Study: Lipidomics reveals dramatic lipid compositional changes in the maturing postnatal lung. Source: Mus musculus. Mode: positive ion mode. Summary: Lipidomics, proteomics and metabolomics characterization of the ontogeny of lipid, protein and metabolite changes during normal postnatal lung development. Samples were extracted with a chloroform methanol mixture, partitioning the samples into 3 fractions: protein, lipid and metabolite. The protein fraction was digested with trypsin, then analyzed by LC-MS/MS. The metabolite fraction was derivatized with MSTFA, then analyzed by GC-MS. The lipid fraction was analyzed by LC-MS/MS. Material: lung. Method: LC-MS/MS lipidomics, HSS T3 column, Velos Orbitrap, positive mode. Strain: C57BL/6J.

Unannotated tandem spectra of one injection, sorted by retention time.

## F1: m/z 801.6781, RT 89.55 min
184.0097:999 431.1243:54 453.4396:34 518.1821:35 545.5541:92 595.4158:34 660.6455:216 678.7002:35 713.5425:52 741.5809:82 742.5594:91 743.6061:164 755.8239:35 757.8915:44 758.6388:106 759.6355:172 783.6388:530 784.6277:143

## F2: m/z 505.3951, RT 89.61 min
235.2272:86 283.0582:150 335.2274:139 400.1722:92 417.2676:250 418.1570:92 428.1061:93 429.1931:114 431.2897:81 443.4160:162 445.2391:302 447.3428:465 448.1961:114 461.4052:80 469.3429:103 487.3785:999 488.3552:514 489.1820:102

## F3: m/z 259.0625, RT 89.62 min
95.0839:23 106.1002:20 114.9128:159 119.0833:25 156.9597:82 202.1566:58 209.9221:23 217.0159:196 223.2268:23 259.0631:999

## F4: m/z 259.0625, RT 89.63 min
113.0418:189 151.0731:185 157.0705:600 163.1728:115 169.0994:107 174.1736:100 175.1658:198 197.2117:135 199.1361:794 200.1906:218 201.0965:127 202.1728:419 203.1839:202 217.0931:620 231.2408:221 232.2830:106 241.2126:999 242.1530:435

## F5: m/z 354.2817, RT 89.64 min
103.0474:999 175.0464:602 336.3188:76 337.2204:303

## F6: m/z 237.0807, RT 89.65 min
116.9671:684 117.9704:304 134.9777:50 178.1216:44 195.0341:613 196.0377:999

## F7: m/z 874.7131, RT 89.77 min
183.9614:424 184.9951:101 185.9640:34 551.5668:84 552.6080:48 575.5083:797 576.6359:42 577.4965:578 600.5779:50 601.5410:999 603.6082:63 728.5802:45 733.7412:32 756.6241:32 815.5819:36 839.8820:130 856.6772:99 857.7677:705

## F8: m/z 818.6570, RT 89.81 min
184.0290:999 185.1122:58 519.4927:54 521.5583:63 547.5280:36 573.4890:38 601.6382:57 633.5968:35 663.5483:82 677.6775:132 678.6498:34 695.7788:36 759.5342:79 760.7256:50 775.5093:115 800.7863:147 801.7811:125

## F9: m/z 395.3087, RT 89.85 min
137.1324:52 179.1535:62 211.0475:56 223.1400:58 247.1449:52 267.2531:68 282.8446:52 296.2244:49 307.1967:140 317.2719:72 321.3499:47 335.1701:460 336.3092:64 337.2776:160 350.2488:57 352.8433:47 377.2755:999 378.3798:253

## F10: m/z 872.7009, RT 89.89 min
183.9783:999 551.4771:65 575.4867:138 599.5070:120 608.5269:31 855.0679:51 855.7352:256

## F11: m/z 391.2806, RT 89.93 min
113.0664:309 148.9648:940 166.9593:238 259.9489:31 261.0504:174 279.0885:999 331.1559:33 373.2751:119 374.2189:43

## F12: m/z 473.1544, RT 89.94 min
103.0747:82 116.9670:180 195.0344:999 237.0810:348 255.1180:36 267.1182:48 325.1602:34 341.1560:32 361.1535:124 417.2156:218

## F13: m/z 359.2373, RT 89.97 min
123.1202:116 171.0219:107 212.8094:66 219.2379:71 259.2109:141 271.1458:252 275.1551:81 282.1440:82 285.1558:176 299.1639:382 302.2423:156 303.2213:100 314.7777:85 316.0124:96 317.1535:229 323.3536:64 341.1899:999 342.2456:306

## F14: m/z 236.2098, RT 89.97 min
116.9672:403 134.9777:41 195.0345:999

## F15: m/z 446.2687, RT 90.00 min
100.1354:40 181.1347:46 252.1819:45 269.1293:42 301.1732:41 330.2280:44 341.1575:54 365.1956:62 371.1985:57 386.3499:147 387.3323:94 388.3353:85 403.8490:78 411.2596:147 428.2707:466 429.2848:503 430.0964:999 437.6815:58
